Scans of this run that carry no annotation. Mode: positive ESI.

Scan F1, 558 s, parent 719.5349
97.1025 [13]
140.0598 [12]
153.1324 [13]
155.0570 [13]
161.0040 [12]
165.1593 [11]
183.2158 [12]
183.9753 [15]
184.0732 [70]
184.0991 [18]
209.0495 [11]
247.2458 [11]
249.1812 [11]
293.2087 [11]
342.2302 [16]
347.0902 [11]
349.2383 [12]
351.2565 [17]
355.1616 [11]
365.1049 [12]
371.7896 [11]
372.1653 [13]
377.2974 [14]
380.0331 [13]
382.3111 [11]
383.1122 [12]
394.3045 [13]
406.3229 [11]
419.2133 [12]
421.3412 [11]
559.3621 [12]
577.5179 [43]
578.1147 [12]
578.5184 [18]
582.9424 [12]
719.5325 [100]

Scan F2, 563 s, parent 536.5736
98.0962 [12]
100.0569 [10]
119.0817 [11]
121.0660 [12]
180.9947 [10]
182.0445 [10]
195.1566 [10]
196.9491 [12]
213.1881 [12]
217.1243 [11]
226.2572 [9]
256.2640 [16]
264.2761 [10]
265.1752 [9]
278.1416 [10]
282.2730 [12]
284.2938 [19]
294.2817 [10]
297.1805 [10]
297.2500 [9]
311.2957 [12]
325.3301 [10]
335.3299 [9]
344.9861 [11]
349.3453 [9]
363.2445 [10]
379.0764 [11]
397.3495 [10]
402.7087 [9]
459.4328 [9]
475.3324 [9]
488.5148 [10]
489.3895 [9]
492.5871 [11]
534.4096 [10]
536.5779 [100]

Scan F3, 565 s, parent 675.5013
117.0792 [19]
125.0969 [16]
146.9792 [13]
181.0639 [13]
205.1416 [15]
213.0833 [14]
255.0829 [14]
292.3170 [15]
293.1862 [29]
299.1948 [15]
301.1371 [13]
301.1613 [15]
307.2213 [13]
337.1653 [17]
337.1956 [13]
347.2191 [13]
347.2889 [32]
349.2332 [13]
350.2668 [14]
356.1505 [16]
363.2795 [15]
365.2675 [13]
394.2564 [15]
399.2928 [17]
400.0478 [17]
403.2068 [14]
408.3320 [15]
424.1105 [15]
459.3043 [15]
463.2191 [14]
463.3431 [14]
504.0298 [15]
522.0156 [13]
629.2263 [14]
660.5866 [14]
675.4992 [100]

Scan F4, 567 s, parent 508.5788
91.0528 [13]
97.0591 [12]
109.1065 [14]
124.0318 [10]
136.0608 [10]
139.1128 [11]
145.0669 [11]
167.0776 [11]
168.1275 [15]
172.1149 [10]
227.1933 [10]
229.0426 [11]
236.0659 [10]
237.1452 [10]
240.2654 [17]
256.2545 [10]
261.0793 [15]
268.3038 [13]
282.3153 [16]
283.1322 [13]
284.1633 [12]
315.1875 [10]
335.1831 [10]
360.1147 [15]
371.1828 [10]
375.1609 [12]
417.3376 [12]
437.2646 [11]
443.8273 [10]
445.2816 [12]
448.3236 [10]
473.4085 [11]
492.4310 [10]
492.5480 [16]
506.3118 [11]
508.5814 [100]

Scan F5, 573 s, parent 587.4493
84.0590 [14]
111.0800 [14]
124.0854 [12]
165.1184 [11]
184.8850 [12]
203.1171 [14]
215.1226 [13]
225.0748 [12]
247.2083 [13]
251.1203 [12]
255.0484 [13]
258.0955 [11]
260.9551 [11]
265.2497 [10]
267.1210 [12]
273.0894 [11]
276.1628 [12]
283.1734 [14]
289.1959 [10]
301.1446 [15]
305.2183 [10]
307.1801 [11]
317.2495 [11]
334.2934 [10]
359.2867 [10]
359.9916 [13]
381.3128 [13]
385.1926 [11]
386.2661 [11]
392.7824 [14]
421.3286 [13]
458.1855 [11]
526.3765 [12]
537.5122 [11]
549.7754 [10]
587.4534 [100]

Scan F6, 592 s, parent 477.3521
86.0959 [73]
103.0393 [58]
115.0534 [62]
123.1172 [68]
124.0862 [100]
125.0747 [63]
128.0826 [70]
129.0518 [53]
141.0895 [66]
161.1399 [63]
172.1153 [59]
184.8901 [68]
192.1118 [54]
214.2485 [64]
215.0989 [53]
221.0784 [56]
225.1222 [66]
237.1182 [54]
240.1212 [50]
254.2962 [57]
256.2729 [66]
260.1589 [50]
284.2909 [51]
304.1631 [78]
320.9418 [55]
329.2962 [51]
331.3229 [58]
339.0159 [50]
345.2072 [51]
371.3330 [51]
372.2528 [53]
389.3697 [55]
417.3750 [73]
421.3234 [50]
433.4043 [70]
475.3550 [92]

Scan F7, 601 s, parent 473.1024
91.0587 [19]
98.9187 [17]
109.1031 [17]
115.0789 [17]
116.0534 [24]
118.0512 [14]
119.0902 [20]
124.0852 [13]
128.1440 [28]
139.0709 [16]
149.9997 [16]
165.1003 [16]
172.1147 [34]
173.1151 [16]
178.9970 [16]
180.9971 [16]
181.1255 [15]
193.1704 [14]
209.1497 [14]
242.9478 [13]
249.0680 [50]
261.2566 [15]
266.2473 [14]
286.0382 [25]
305.1301 [61]
305.2595 [18]
306.1323 [34]
333.1635 [16]
361.1917 [100]
362.1989 [27]
362.2498 [15]
375.2849 [15]
393.1521 [15]
414.3065 [15]
433.4291 [15]
451.2375 [16]

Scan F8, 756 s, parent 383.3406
84.9632 [9]
89.9785 [8]
101.0731 [9]
106.0674 [12]
107.0873 [9]
112.1189 [8]
130.1579 [10]
132.0812 [9]
133.0608 [9]
153.0922 [10]
158.0844 [11]
159.0919 [11]
160.0964 [9]
171.0940 [9]
181.1222 [10]
184.0849 [9]
184.1038 [7]
186.1078 [9]
188.1089 [8]
207.1301 [9]
226.1964 [9]
245.1206 [8]
259.1299 [8]
287.0856 [8]
287.2473 [8]
292.2345 [11]
296.2990 [8]
296.3298 [7]
296.8604 [9]
338.3051 [8]
343.2256 [13]
364.3362 [7]
381.2372 [8]
381.2783 [7]
381.3246 [12]
383.3399 [100]

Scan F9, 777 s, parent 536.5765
102.0772 [18]
106.0862 [12]
111.0489 [17]
124.0831 [12]
126.0705 [11]
150.1362 [14]
191.0491 [11]
204.0358 [15]
209.1412 [13]
211.0919 [14]
251.1333 [17]
251.1554 [13]
253.2473 [14]
254.2806 [12]
256.0492 [12]
277.0221 [13]
282.2763 [12]
282.3185 [19]
283.2768 [11]
283.3320 [13]
284.3017 [12]
332.8481 [14]
399.1780 [11]
399.3011 [17]
401.2458 [14]
405.1854 [11]
429.2969 [12]
459.4752 [12]
471.1205 [11]
484.5378 [13]
503.1471 [12]
504.4900 [11]
509.3727 [14]
533.4501 [12]
534.5572 [13]
536.5818 [100]

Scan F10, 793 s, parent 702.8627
124.9369 [11]
135.0012 [12]
135.0797 [12]
149.0906 [16]
158.9646 [26]
184.0730 [100]
213.1936 [12]
224.0152 [18]
226.9535 [46]
245.9936 [10]
247.1610 [15]
252.8812 [11]
268.9364 [13]
272.9608 [11]
280.9062 [13]
291.2322 [15]
294.9367 [11]
295.9389 [17]
297.1149 [10]
306.0379 [13]
306.8974 [11]
315.9191 [14]
316.9587 [10]
362.9262 [21]
363.1205 [12]
371.1644 [11]
371.2065 [12]
375.9629 [12]
387.9315 [10]
416.0562 [11]
431.9116 [18]
432.8623 [11]
462.8897 [11]
536.6222 [13]
544.9472 [13]
700.3899 [11]

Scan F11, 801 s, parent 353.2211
67.9396 [5]
83.0687 [7]
106.0617 [6]
107.0637 [7]
109.0633 [6]
116.9890 [8]
118.8626 [6]
124.0870 [23]
124.1097 [7]
131.0581 [6]
133.0729 [5]
135.0914 [6]
148.0868 [100]
149.0883 [17]
149.9609 [7]
150.0680 [7]
150.0875 [5]
163.0863 [5]
173.0765 [6]
188.1180 [7]
189.1154 [7]
198.1279 [5]
199.0720 [5]
213.1109 [6]
213.1358 [6]
223.1405 [6]
230.1414 [77]
231.1398 [15]
232.1160 [9]
243.1495 [7]
257.1509 [6]
270.1344 [5]
275.0703 [6]
281.8935 [5]
351.2388 [5]
351.2686 [6]

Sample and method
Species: Pseudomonas aeruginosa
Mass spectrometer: maXis
Sample: treatment: no bicarbonate (control); strain: PAO1
Study: Bicarbonate and Pseudomonas 3D
Tags: 3D Microbial culture
